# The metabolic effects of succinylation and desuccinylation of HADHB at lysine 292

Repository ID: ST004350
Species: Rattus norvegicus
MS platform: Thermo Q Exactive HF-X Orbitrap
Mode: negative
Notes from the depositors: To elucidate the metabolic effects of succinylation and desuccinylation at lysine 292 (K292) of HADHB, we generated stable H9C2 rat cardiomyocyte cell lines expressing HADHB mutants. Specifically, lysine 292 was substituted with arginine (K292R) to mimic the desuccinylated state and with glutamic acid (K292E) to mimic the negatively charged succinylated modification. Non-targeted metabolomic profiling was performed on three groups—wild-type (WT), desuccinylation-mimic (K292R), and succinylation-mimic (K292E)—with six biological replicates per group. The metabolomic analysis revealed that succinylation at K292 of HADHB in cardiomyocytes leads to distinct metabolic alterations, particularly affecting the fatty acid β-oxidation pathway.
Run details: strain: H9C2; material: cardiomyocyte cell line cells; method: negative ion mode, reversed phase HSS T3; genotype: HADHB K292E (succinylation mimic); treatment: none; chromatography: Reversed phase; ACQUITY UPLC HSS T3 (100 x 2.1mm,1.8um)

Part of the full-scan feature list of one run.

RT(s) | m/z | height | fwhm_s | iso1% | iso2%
304 | 127.0754 | 2.6e6 | 6 | - | -
304 | 301.0694 | 2.2e6 | 9 | - | -
304 | 279.1214 | 1.9e6 | 8 | - | -
304 | 158.0600 | 1.6e6 | 13 | - | -
304 | 148.0151 | 1.5e6 | 5 | - | -
304 | 257.0586 | 1.4e6 | 4 | - | -
304 | 525.3490 | 8.9e5 | 4 | - | -
304 | 155.0336 | 4.7e5 | 18 | - | -
304 | 144.9605 | 4.6e5 | 5 | - | -
304 | 316.1583 | 4.4e5 | 3 | - | -
304 | 159.0445 | 4.2e5 | 4 | - | -
304 | 239.0901 | 4.2e5 | 8 | - | -
305 | 195.1016 | 4.7e6 | 4 | - | -
305 | 181.9732 | 4.5e6 | 6 | - | -
305 | 269.0882 | 1.5e6 | 11 | - | -
305 | 287.1509 | 1.2e6 | 6 | - | -
305 | 262.1708 | 1.1e6 | 4 | - | -
305 | 299.0258 | 8.0e5 | 4 | - | -
305 | 191.0708 | 6.9e5 | 11 | - | -
305 | 153.1276 | 6.8e5 | 5 | - | -
305 | 237.1116 | 4.9e5 | 16 | - | -
305 | 143.0203 | 4.5e5 | 13 | - | -
305 | 232.9741 | 2.4e6 | 99 | - | -
305 | 377.0361 | 1.4e6 | 13 | - | -
305 | 134.0057 | 8.2e5 | 4 | - | -
305 | 322.1656 | 4.9e5 | 9 | - | -
305 | 270.9545 | 4.2e5 | 4 | - | -
306 | 164.0168 | 2.1e6 | 6 | - | -
306 | 490.2218 | 8.0e5 | 4 | - | -
306 | 157.0127 | 5.2e5 | 36 | - | -
306 | 273.4743 | 4.7e5 | 16 | - | -
307 | 348.1437 | 4.0e6 | 4 | 23 | -
307 | 524.2421 | 3.0e6 | 4 | 29 | -
307 | 306.0766 | 2.8e6 | 31 | 14 | -
307 | 154.9896 | 2.5e6 | 5 | - | -
307 | 386.2112 | 2.2e6 | 6 | 21 | -
307 | 502.1128 | 1.6e6 | 4 | - | -
307 | 253.0530 | 6.0e5 | 4 | - | -
307 | 234.1579 | 4.2e5 | 32 | - | -
307 | 126.0298 | 4.1e5 | 6 | - | -
308 | 139.0753 | 1.2e6 | 4 | - | -
308 | 339.1811 | 6.6e5 | 4 | - | -
308 | 138.1337 | 4.9e5 | 29 | - | -
308 | 702.2465 | 7.9e5 | 5 | - | -
308 | 132.0293 | 4.5e5 | 31 | - | -
308 | 83.0241 | 4.3e5 | 9 | - | -
309 | 210.9301 | 1.0e6 | 58 | - | -
309 | 178.0264 | 8.0e5 | 7 | - | -
309 | 153.0910 | 5.7e5 | 13 | - | -
309 | 570.1970 | 5.6e5 | 4 | - | -
309 | 151.0755 | 4.4e5 | 14 | - | -
309 | 83.0351 | 4.3e5 | 24 | - | -
309 | 160.8918 | 4.3e5 | 19 | - | -
310 | 362.1613 | 1.4e6 | 5 | - | -
310 | 508.1767 | 1.4e6 | 3 | - | -
310 | 161.0357 | 7.6e5 | 5 | - | -
310 | 514.2808 | 7.0e5 | 4 | - | -
310 | 638.1877 | 7.0e5 | 8 | - | -
310 | 254.0303 | 6.4e5 | 5 | - | -
310 | 415.0655 | 6.3e5 | 5 | - | -
310 | 257.1757 | 5.2e5 | 34 | - | -
310 | 285.1705 | 4.5e5 | 11 | - | -
310 | 139.0392 | 4.4e5 | 23 | - | -
310 | 285.1334 | 4.3e5 | 7 | - | -
310 | 313.1111 | 4.2e5 | 7 | - | -
311 | 340.1527 | 3.9e6 | 5 | 15 | -
311 | 324.1776 | 3.7e6 | 5 | 19 | -
311 | 264.1572 | 2.3e6 | 5 | - | -
311 | 300.1354 | 2.0e6 | 5 | - | -
311 | 362.1357 | 1.3e6 | 3 | - | -
311 | 141.0547 | 7.0e5 | 73 | - | -
311 | 302.1322 | 6.5e5 | 4 | - | -
311 | 224.1650 | 5.3e5 | 3 | - | -
311 | 245.1387 | 4.6e5 | 8 | - | -
311 | 225.1485 | 2.3e6 | 5 | - | -
311 | 244.1008 | 7.8e5 | 14 | - | -
311 | 305.1711 | 7.6e5 | 4 | - | -
311 | 235.1333 | 6.9e5 | 5 | - | -
311 | 203.0737 | 6.4e5 | 6 | - | -
311 | 273.1709 | 5.8e5 | 7 | - | -
311 | 88.0110 | 5.3e5 | 61 | - | -
311 | 243.1588 | 5.2e5 | 30 | - | -
312 | 283.1547 | 1.2e6 | 6 | - | -
312 | 326.1426 | 9.1e5 | 6 | - | -
312 | 119.0491 | 7.4e5 | 5 | - | -
312 | 336.1274 | 5.3e5 | 7 | - | -
312 | 209.0664 | 5.1e5 | 21 | - | -
312 | 342.1002 | 4.1e5 | 5 | - | -
313 | 201.1483 | 2.0e6 | 5 | - | -
313 | 299.0241 | 1.5e6 | 4 | - | -
314 | 401.0858 | 4.0e6 | 4 | 15 | -
314 | 590.1995 | 1.1e6 | 11 | - | -
314 | 172.1418 | 8.7e5 | 51 | - | -
314 | 271.1543 | 5.6e5 | 40 | - | -
314 | 450.1721 | 3.2e6 | 4 | - | -
314 | 271.1181 | 1.7e6 | 6 | - | -
314 | 646.1886 | 9.2e5 | 4 | - | -
314 | 196.0604 | 6.0e5 | 4 | - | -
314 | 309.1006 | 5.5e5 | 16 | - | -
315 | 227.1287 | 4.8e6 | 5 | 13 | -
315 | 183.1381 | 1.1e6 | 5 | - | -
315 | 241.0380 | 5.3e5 | 7 | - | -
316 | 224.0279 | 2.6e6 | 5 | - | -
316 | 255.0548 | 1.9e6 | 4 | - | -
316 | 225.0247 | 1.8e6 | 5 | - | -
316 | 219.0656 | 1.5e6 | 4 | - | -
316 | 168.0296 | 7.1e5 | 5 | - | -
317 | 329.2326 | 2.5e6 | 9 | 18 | -
317 | 165.0545 | 2.1e6 | 6 | - | -
317 | 716.2684 | 1.3e6 | 9 | - | -
317 | 292.1594 | 1.1e6 | 4 | - | -
317 | 241.1079 | 1.1e6 | 4 | - | -
317 | 166.0861 | 6.5e5 | 5 | - | -
317 | 267.1602 | 2.1e6 | 5 | - | -
317 | 251.0588 | 8.0e5 | 4 | - | -
317 | 290.1243 | 5.2e5 | 4 | - | -
317 | 524.9291 | 5.2e5 | 18 | - | -
318 | 231.0636 | 5.9e6 | 4 | 12 | -
318 | 556.2159 | 5.4e6 | 5 | 25 | -
318 | 171.9795 | 3.2e6 | 4 | - | -
318 | 338.1782 | 1.7e6 | 10 | - | -
318 | 207.0193 | 1.3e6 | 3 | - | -
318 | 173.9771 | 8.7e5 | 3 | - | -
318 | 509.2906 | 8.1e5 | 12 | - | -
318 | 325.0216 | 8.1e5 | 3 | - | -
318 | 290.1963 | 6.7e5 | 4 | - | -
318 | 410.1629 | 6.6e5 | 7 | - | -
318 | 323.0272 | 4.5e5 | 26 | - | -
319 | 301.0049 | 1.7e6 | 4 | - | -
319 | 207.0658 | 9.2e5 | 6 | - | -
319 | 267.1227 | 6.2e5 | 16 | - | -
320 | 443.1696 | 1.1e6 | 5 | - | -
320 | 716.7620 | 6.2e5 | 3 | - | -
320 | 329.0692 | 5.2e5 | 10 | - | -
320 | 96.9758 | 4.9e5 | 21 | - | -
320 | 151.0500 | 4.4e5 | 8 | - | -
320 | 187.1335 | 4.4e6 | 5 | - | -
320 | 90.0266 | 1.6e6 | 66 | - | -
320 | 548.2061 | 1.5e6 | 5 | 34 | -
320 | 265.1073 | 1.3e6 | 4 | - | -
320 | 251.0946 | 1.1e6 | 10 | - | -
320 | 378.9927 | 9.1e5 | 13 | - | -
320 | 127.1119 | 9.0e5 | 10 | - | -
320 | 159.0445 | 6.3e5 | 4 | - | -
320 | 340.1226 | 4.7e5 | 13 | - | -
320 | 149.0234 | 4.5e5 | 9 | - | -
320 | 279.2328 | 4.1e5 | 14 | - | -
321 | 245.0789 | 1.7e6 | 4 | - | -
321 | 209.0845 | 1.5e6 | 7 | - | -
321 | 247.0971 | 9.6e5 | 14 | - | -
321 | 153.0546 | 4.7e5 | 8 | - | -
321 | 193.0861 | 4.6e5 | 7 | - | -
321 | 282.2516 | 4.6e5 | 32 | - | -
321 | 285.1705 | 4.3e5 | 14 | - | -
322 | 207.1384 | 2.6e6 | 5 | - | -
322 | 239.1286 | 2.3e6 | 5 | - | -
322 | 488.2446 | 2.0e6 | 8 | 24 | -
322 | 160.9553 | 1.3e6 | 5 | - | -
322 | 253.0919 | 6.0e5 | 18 | - | -
322 | 235.1450 | 5.9e5 | 9 | - | -
322 | 196.0245 | 5.7e5 | 3 | - | -
322 | 235.0975 | 4.2e5 | 7 | - | -
323 | 218.9612 | 1.5e6 | 5 | - | -
323 | 179.0699 | 1.5e6 | 5 | - | -
323 | 261.1140 | 1.3e6 | 7 | - | -
323 | 215.1070 | 1.1e6 | 4 | - | -
323 | 220.9591 | 8.7e5 | 5 | - | -
323 | 373.1283 | 7.6e5 | 5 | - | -
323 | 654.7643 | 7.4e5 | 9 | 77 | -
323 | 233.1173 | 7.1e5 | 8 | - | -
323 | 297.1705 | 6.2e5 | 29 | - | -
323 | 195.1382 | 5.8e5 | 10 | - | -
323 | 299.1308 | 4.7e5 | 39 | - | -
323 | 304.1549 | 3.9e6 | 4 | 17 | -
323 | 257.1387 | 1.4e6 | 6 | - | -
323 | 217.1431 | 1.1e6 | 5 | - | -
323 | 232.1342 | 9.1e5 | 4 | - | -
323 | 189.1127 | 5.4e5 | 4 | - | -
323 | 423.2644 | 5.3e5 | 5 | - | -
323 | 505.9876 | 5.0e5 | 7 | - | -
323 | 520.2672 | 4.3e5 | 10 | - | -
323 | 417.3211 | 4.3e5 | 11 | - | -
323 | 191.1068 | 4.2e5 | 10 | - | -
324 | 272.0885 | 3.7e6 | 4 | - | -
324 | 298.9937 | 3.0e6 | 4 | - | -
324 | 141.0704 | 1.6e6 | 4 | - | -
324 | 304.0606 | 7.8e5 | 7 | - | -
324 | 209.0665 | 7.4e5 | 17 | - | -
324 | 121.0382 | 6.2e5 | 32 | - | -
324 | 163.1116 | 5.2e5 | 7 | - | -
324 | 394.1316 | 4.8e5 | 4 | - | -
324 | 273.1280 | 4.6e5 | 9 | - | -
325 | 285.1265 | 2.3e6 | 12 | - | -
325 | 269.1392 | 2.1e6 | 7 | - | -
325 | 345.0467 | 2.1e6 | 14 | - | -
325 | 196.8941 | 1.1e6 | 53 | - | -
325 | 97.0648 | 7.2e5 | 10 | - | -
325 | 600.3259 | 5.6e5 | 6 | - | -
326 | 340.1585 | 1.4e6 | 4 | - | -
326 | 179.1072 | 8.1e5 | 4 | - | -
326 | 277.1446 | 6.1e5 | 8 | - | -
326 | 431.2274 | 7.0e5 | 7 | - | -
326 | 152.0016 | 6.2e5 | 37 | - | -
326 | 285.0258 | 5.6e5 | 3 | - | -
327 | 353.1970 | 5.3e5 | 3 | - | -
327 | 765.5415 | 4.2e5 | 13 | - | -
327 | 171.0444 | 4.2e5 | 3 | - | -
328 | 234.1119 | 8.8e5 | 5 | - | -
328 | 469.2615 | 6.9e5 | 3 | - | -
329 | 447.2793 | 5.7e6 | 4 | 36 | 32
329 | 509.2850 | 3.1e6 | 5 | 41 | -
329 | 471.3249 | 2.6e6 | 4 | 37 | -
329 | 209.1180 | 2.2e6 | 8 | - | -
329 | 443.1693 | 2.0e6 | 4 | - | -
329 | 493.3100 | 1.6e6 | 4 | 44 | -
329 | 180.0296 | 1.0e6 | 9 | - | -
329 | 324.2179 | 1.0e6 | 6 | - | -
329 | 410.2976 | 8.8e5 | 3 | - | -
329 | 315.1260 | 6.2e5 | 11 | - | -
329 | 132.8991 | 4.5e5 | 20 | - | -
329 | 286.1293 | 4.4e5 | 11 | - | -
329 | 590.2010 | 3.3e6 | 4 | - | -
329 | 143.0489 | 2.1e6 | 4 | - | -
329 | 592.1983 | 5.6e5 | 3 | - | -
329 | 85.0032 | 5.4e5 | 20 | - | -
329 | 157.0129 | 4.5e5 | 28 | - | -
330 | 173.1170 | 4.2e6 | 5 | 9 | -
330 | 299.0252 | 2.1e6 | 15 | 26 | -
330 | 602.3117 | 1.5e6 | 8 | 31 | -
330 | 214.1438 | 6.3e5 | 4 | - | -
330 | 393.0443 | 6.0e5 | 8 | - | -
331 | 165.0910 | 3.0e6 | 5 | - | -
331 | 211.0958 | 1.2e6 | 3 | - | -
331 | 219.1388 | 8.5e5 | 4 | - | -
331 | 115.9196 | 5.0e5 | 42 | - | -
332 | 155.1065 | 2.4e6 | 5 | - | -
332 | 489.2132 | 8.1e5 | 8 | - | -
332 | 359.1652 | 6.3e5 | 5 | - | -
332 | 375.0335 | 5.7e5 | 9 | - | -
332 | 167.1065 | 4.9e5 | 9 | - | -
332 | 842.5935 | 4.7e5 | 10 | - | -
332 | 405.1042 | 4.4e5 | 12 | - | -
332 | 235.9783 | 4.2e5 | 12 | - | -
332 | 256.1912 | 2.7e6 | 4 | - | -
332 | 301.1649 | 1.2e6 | 7 | - | -
332 | 588.1875 | 9.0e5 | 3 | - | -
332 | 116.0422 | 5.5e5 | 20 | - | -
332 | 195.0654 | 5.1e5 | 5 | - | -
332 | 93.0335 | 4.9e5 | 16 | - | -
333 | 327.2169 | 4.1e6 | 7 | 24 | -
333 | 125.0233 | 2.2e6 | 5 | - | -
333 | 297.0887 | 2.1e6 | 4 | - | -
333 | 343.1153 | 1.3e6 | 4 | - | -
333 | 167.0531 | 7.8e5 | 3 | - | -
333 | 359.0885 | 6.3e5 | 3 | - | -
333 | 143.0203 | 4.2e5 | 9 | - | -
334 | 169.0857 | 2.6e6 | 9 | 12 | -
334 | 207.0655 | 1.6e6 | 4 | - | -
334 | 325.1657 | 1.3e6 | 4 | - | -
334 | 191.1066 | 1.1e6 | 4 | - | -
334 | 716.2677 | 1.1e6 | 10 | 75 | -
334 | 308.1993 | 1.1e6 | 3 | - | -
334 | 336.1274 | 4.9e5 | 6 | - | -
335 | 323.1486 | 6.7e5 | 4 | - | -
335 | 316.9777 | 4.3e5 | 21 | - | -
335 | 305.1385 | 4.2e5 | 3 | - | -
335 | 315.0571 | 3.8e6 | 4 | - | -
335 | 351.0341 | 2.2e6 | 4 | - | -
335 | 179.0699 | 1.8e6 | 5 | - | -
335 | 265.1067 | 1.4e6 | 4 | - | -
335 | 353.0302 | 1.2e6 | 4 | - | -
335 | 206.1172 | 8.4e5 | 4 | - | -
335 | 112.9982 | 6.8e5 | 69 | - | -
335 | 498.2909 | 5.9e5 | 12 | - | -
335 | 724.5187 | 4.9e5 | 6 | - | -
335 | 303.0841 | 4.7e5 | 6 | - | -
335 | 271.1911 | 4.1e5 | 24 | - | -
336 | 88.0030 | 9.8e5 | 74 | - | -
336 | 481.1627 | 7.0e5 | 3 | - | -
336 | 317.0542 | 6.3e5 | 4 | - | -
336 | 275.1648 | 5.7e5 | 4 | - | -
336 | 205.0865 | 5.2e5 | 13 | - | -
336 | 145.0608 | 4.4e5 | 4 | - | -
337 | 197.0601 | 2.6e6 | 4 | - | -
337 | 199.8044 | 6.5e5 | 34 | - | -
337 | 505.2068 | 5.6e5 | 3 | - | -
337 | 209.1082 | 4.9e5 | 4 | - | -
337 | 568.2652 | 4.2e5 | 12 | - | -
338 | 305.0826 | 1.2e6 | 4 | - | -
338 | 436.2834 | 5.5e5 | 22 | - | -
338 | 327.1805 | 4.8e5 | 3 | - | -
338 | 187.0606 | 4.7e5 | 5 | - | -
338 | 162.8927 | 4.6e5 | 17 | - | -
338 | 231.1026 | 1.8e6 | 6 | - | -
338 | 197.8074 | 1.5e6 | 60 | - | -
338 | 195.8100 | 1.3e6 | 37 | - | -
338 | 654.7644 | 1.0e6 | 5 | 61 | -
338 | 299.1856 | 5.1e5 | 16 | - | -
338 | 193.1231 | 5.0e5 | 10 | - | -
339 | 125.0961 | 2.5e6 | 5 | - | -
339 | 373.0438 | 2.0e6 | 11 | - | -
339 | 223.1330 | 1.9e6 | 19 | - | -
339 | 221.1175 | 1.9e6 | 6 | - | -
339 | 236.1417 | 1.3e6 | 3 | - | -
339 | 297.1322 | 8.4e5 | 5 | - | -
339 | 520.2162 | 6.5e5 | 12 | - | -
339 | 279.1237 | 4.3e5 | 11 | - | -
339 | 520.2672 | 4.1e5 | 12 | - | -
340 | 251.1131 | 4.1e6 | 4 | 16 | -
340 | 314.1613 | 2.4e6 | 4 | - | -
340 | 287.2225 | 1.4e6 | 12 | - | -
340 | 311.1344 | 1.0e6 | 5 | - | -
340 | 235.0973 | 9.4e5 | 8 | - | -
340 | 116.9372 | 6.9e5 | 35 | - | -
340 | 129.0374 | 6.8e5 | 29 | - | -
340 | 501.2801 | 6.4e5 | 39 | - | -
340 | 375.0232 | 6.2e5 | 8 | - | -
340 | 375.1841 | 5.3e5 | 14 | - | -
340 | 788.5356 | 4.6e5 | 14 | - | -
341 | 352.0747 | 9.7e5 | 14 | - | -
341 | 191.0707 | 8.2e5 | 5 | - | -
341 | 194.0455 | 6.8e5 | 9 | - | -
341 | 348.2756 | 6.5e5 | 12 | - | -
341 | 275.2227 | 4.2e5 | 7 | - | -
341 | 187.1335 | 4.6e6 | 5 | - | -
341 | 185.1542 | 1.7e6 | 8 | - | -
341 | 167.1068 | 1.1e6 | 6 | - | -
341 | 195.9120 | 7.4e5 | 5 | - | -
341 | 843.5922 | 6.2e5 | 14 | - | -
341 | 112.0391 | 5.1e5 | 15 | - | -
342 | 232.1343 | 2.4e6 | 3 | - | -
342 | 118.9314 | 8.8e5 | 26 | - | -
342 | 374.0448 | 6.6e5 | 12 | - | -
342 | 417.3215 | 5.7e5 | 11 | - | -
342 | 149.0089 | 5.5e5 | 3 | - | -
343 | 224.0279 | 4.0e6 | 5 | - | -
343 | 401.3011 | 2.3e6 | 4 | - | -
343 | 225.0246 | 2.2e6 | 5 | - | -
343 | 311.1852 | 1.6e6 | 8 | - | -
343 | 281.1395 | 1.5e6 | 5 | - | -
343 | 445.1857 | 1.3e6 | 4 | - | -
343 | 378.0524 | 8.2e5 | 3 | - | -
343 | 840.5754 | 6.2e5 | 24 | - | -
343 | 767.5350 | 5.8e5 | 7 | - | -
343 | 151.0756 | 4.2e5 | 8 | - | -
344 | 87.0439 | 3.7e6 | 5 | - | -
344 | 161.0596 | 1.3e6 | 5 | - | -
344 | 146.0362 | 1.1e6 | 4 | - | -
344 | 151.0249 | 7.6e5 | 74 | - | -
344 | 804.5719 | 6.1e5 | 23 | - | -
344 | 438.2975 | 5.3e5 | 38 | - | -
344 | 787.5975 | 4.7e5 | 11 | - | -
344 | 280.1683 | 4.5e5 | 12 | - | -
344 | 762.5149 | 4.5e5 | 11 | - | -
344 | 598.3098 | 4.3e5 | 11 | - | -
344 | 616.0473 | 4.2e5 | 9 | - | -
344 | 177.0915 | 4.3e6 | 5 | - | -
344 | 236.9698 | 1.9e6 | 59 | - | -
344 | 180.1023 | 1.8e6 | 3 | - | -
344 | 304.2118 | 1.8e6 | 10 | - | -
344 | 235.1339 | 1.6e6 | 7 | - | -
344 | 207.1383 | 9.7e5 | 9 | - | -
344 | 227.0300 | 9.2e5 | 4 | - | -
344 | 583.3789 | 8.9e5 | 31 | - | -
344 | 634.2854 | 8.5e5 | 12 | - | -
344 | 544.2655 | 6.9e5 | 39 | - | -
344 | 98.9549 | 4.4e5 | 34 | - | -
344 | 216.8532 | 4.4e5 | 15 | - | -
344 | 283.1914 | 4.1e5 | 9 | - | -
345 | 315.1798 | 5.8e6 | 5 | 16 | -
345 | 153.0910 | 3.6e6 | 5 | - | -
345 | 269.1209 | 3.3e6 | 5 | - | -
345 | 201.9563 | 1.3e6 | 35 | - | -
345 | 225.1485 | 1.1e6 | 11 | - | -
345 | 283.1544 | 9.5e5 | 8 | - | -
345 | 84.0080 | 9.1e5 | 29 | - | -
345 | 219.1047 | 7.8e5 | 21 | - | -
345 | 765.5529 | 7.2e5 | 17 | - | -
345 | 285.1705 | 6.8e5 | 10 | - | -
345 | 744.5521 | 6.5e5 | 12 | - | -
345 | 328.2217 | 5.7e5 | 6 | - | -
345 | 75.0077 | 5.2e5 | 63 | - | -
345 | 149.0235 | 4.1e5 | 18 | - | -
346 | 286.2012 | 1.5e6 | 5 | - | -
346 | 262.1570 | 6.2e5 | 8 | - | -
346 | 776.5624 | 6.1e5 | 5 | - | -
346 | 485.6820 | 5.1e5 | 37 | - | -
346 | 259.1368 | 4.7e5 | 4 | - | -
346 | 191.0552 | 4.5e5 | 8 | - | -
346 | 235.9784 | 4.3e5 | 3 | - | -
346 | 302.1237 | 4.2e5 | 7 | - | -
347 | 153.1276 | 5.9e6 | 5 | 10 | -
347 | 227.1287 | 2.8e6 | 10 | - | -
347 | 179.1071 | 2.0e6 | 4 | - | -
347 | 183.1383 | 8.5e5 | 5 | - | -
347 | 461.6824 | 7.8e5 | 8 | - | -
347 | 281.0846 | 6.4e5 | 5 | - | -
347 | 209.1072 | 6.2e5 | 7 | - | -
347 | 226.1804 | 5.8e5 | 11 | - | -
347 | 212.1372 | 4.4e5 | 11 | - | -
